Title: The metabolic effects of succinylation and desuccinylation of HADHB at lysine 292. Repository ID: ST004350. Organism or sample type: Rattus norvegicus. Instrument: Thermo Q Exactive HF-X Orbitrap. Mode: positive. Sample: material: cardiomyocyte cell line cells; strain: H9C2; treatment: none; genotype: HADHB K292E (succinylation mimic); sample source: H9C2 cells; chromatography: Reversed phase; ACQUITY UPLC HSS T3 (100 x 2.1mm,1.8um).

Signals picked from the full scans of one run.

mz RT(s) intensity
256.2638 174 6.8e5
314.2079 174 6.2e5
183.1019 175 2.7e6
470.3002 175 2.3e6
354.1456 175 2.1e6
754.4111 175 2.0e6
180.0658 175 1.4e6
223.1540 175 1.2e6
223.0952 175 7.6e5
138.0914 176 3.1e6
754.1583 176 2.2e6
393.5300 176 1.5e6
125.0600 176 1.1e6
83.0500 176 7.3e5
218.1391 176 7.2e5
124.0759 176 6.7e5
931.4810 176 6.4e5
429.2389 176 6.1e5
379.2245 176 4.9e6
560.9915 176 3.6e6
97.9919 176 2.8e6
620.9356 176 2.2e6
549.7315 176 2.2e6
435.4947 176 1.4e6
217.1801 176 1.0e6
685.1983 176 9.6e5
713.9325 176 6.3e5
421.2443 177 7.0e6
508.2749 177 1.2e6
105.0339 177 8.6e5
580.6572 177 7.3e5
144.0807 177 6.9e5
155.9935 177 6.8e5
260.1497 177 6.8e5
180.0448 177 6.0e5
420.9939 178 7.2e6
285.1578 178 6.6e6
262.1114 178 2.4e6
706.0837 178 2.3e6
435.7468 178 1.6e6
427.2335 178 1.5e6
406.7476 178 1.4e6
444.0333 178 7.5e5
112.0762 178 7.0e5
404.5852 179 3.3e6
606.3693 179 1.9e6
307.1632 179 1.6e6
421.7452 179 1.3e6
565.2884 179 1.0e6
370.1997 179 9.0e5
180.1021 179 6.8e5
98.9883 179 6.2e5
617.8224 179 5.3e6
549.3995 179 4.2e6
144.1750 179 2.9e6
618.4486 179 2.0e6
706.5157 179 1.4e6
398.2233 179 1.3e6
408.8823 179 1.2e6
442.2549 179 8.3e5
618.0775 180 7.0e6
549.5095 180 4.0e6
371.2275 180 3.8e6
705.9427 180 2.9e6
549.2884 180 2.9e6
393.2105 180 1.9e6
306.9126 180 1.8e6
549.8419 180 1.2e6
823.7654 180 1.0e6
409.1849 180 9.8e5
453.2596 180 9.3e5
618.5726 180 8.8e5
617.9462 181 7.2e6
617.6990 181 2.6e6
727.0253 181 1.2e6
449.6462 181 1.1e6
596.0596 181 9.8e5
449.4461 181 9.0e5
224.0920 181 6.5e5
88.1127 181 6.2e5
428.5079 181 6.0e5
618.2012 182 4.7e6
473.9232 182 4.7e6
83.0638 182 1.6e6
352.1895 182 1.1e6
594.8048 182 1.1e6
472.9192 182 8.3e5
422.7337 182 8.3e5
597.3196 182 8.1e5
89.0088 182 7.3e5
355.9445 182 7.5e6
493.7046 182 2.4e6
549.1787 182 1.7e6
419.2304 182 1.3e6
366.8929 182 1.0e6
255.1207 182 8.8e5
549.9665 182 8.1e5
111.5413 182 7.8e5
352.4385 182 6.8e5
549.6203 183 3.0e6
434.4299 183 2.9e6
986.3958 183 1.5e6
434.6326 183 1.5e6
456.2378 183 1.2e6
330.0090 183 9.2e5
461.2526 183 7.0e5
423.0221 183 6.0e5
433.8310 184 7.2e6
434.2292 184 6.3e6
109.0227 184 3.0e6
542.2868 184 2.7e6
542.0368 184 2.7e6
706.2251 184 2.7e6
188.1279 184 1.8e6
456.0383 184 1.3e6
987.4122 184 8.5e5
213.1104 184 7.8e5
620.8250 185 2.1e6
467.2666 185 1.3e6
285.6676 185 1.2e6
494.2059 185 1.0e6
149.1177 185 1.0e6
722.3719 185 8.9e5
321.9882 185 7.3e5
238.0275 185 6.1e5
349.5308 185 6.0e5
202.0865 185 5.0e6
265.1766 185 4.2e6
428.9886 185 1.5e6
358.2210 185 1.4e6
354.7008 185 1.2e6
160.0756 185 1.0e6
186.0761 185 6.4e5
120.0257 185 6.3e5
409.5709 186 7.7e6
219.1134 186 7.2e6
102.0919 186 5.5e6
172.1333 186 2.8e6
706.3683 186 1.9e6
424.4980 186 1.7e6
286.2848 186 1.5e6
307.1431 186 1.1e6
654.4553 186 8.5e5
126.0918 186 6.9e5
795.9120 186 6.5e5
327.7303 187 7.3e6
154.1224 187 3.1e6
424.7473 187 2.4e6
366.4397 187 1.5e6
613.8515 187 1.2e6
732.6940 187 8.3e5
502.2637 188 4.4e6
221.1047 188 1.6e6
293.5527 188 1.1e6
409.2558 188 1.0e6
565.6630 188 9.9e5
193.1432 188 9.7e5
138.0549 188 7.5e5
137.5297 188 7.2e5
593.1572 188 7.1e5
111.0919 188 5.9e5
438.7177 188 6.3e6
502.5119 188 4.9e6
293.3525 188 1.2e6
653.3313 188 1.1e6
369.9439 188 7.4e5
669.6785 188 7.4e5
222.1123 188 7.4e5
226.0971 188 7.0e5
215.1263 189 2.4e6
437.2368 189 1.5e6
83.0667 189 9.0e5
333.5088 189 8.5e5
97.0402 189 6.9e5
352.3067 189 6.0e5
379.8636 190 4.6e6
415.2536 190 2.5e6
366.6893 190 1.3e6
238.1105 190 1.1e6
453.2087 190 1.0e6
632.3152 190 9.5e5
226.1438 190 7.5e5
134.0603 190 7.0e5
115.9646 190 6.0e5
602.8366 191 1.4e6
289.8302 191 8.2e5
525.0457 191 7.3e5
557.3292 191 7.1e5
684.1981 191 6.9e5
135.1172 191 6.9e5
250.1104 191 6.2e5
429.7605 191 5.8e6
618.0700 191 2.6e6
617.6988 191 1.3e6
430.5118 191 1.1e6
370.1930 191 1.0e6
355.4138 191 8.6e5
255.1885 191 8.0e5
233.0836 191 7.9e5
435.2513 191 7.1e5
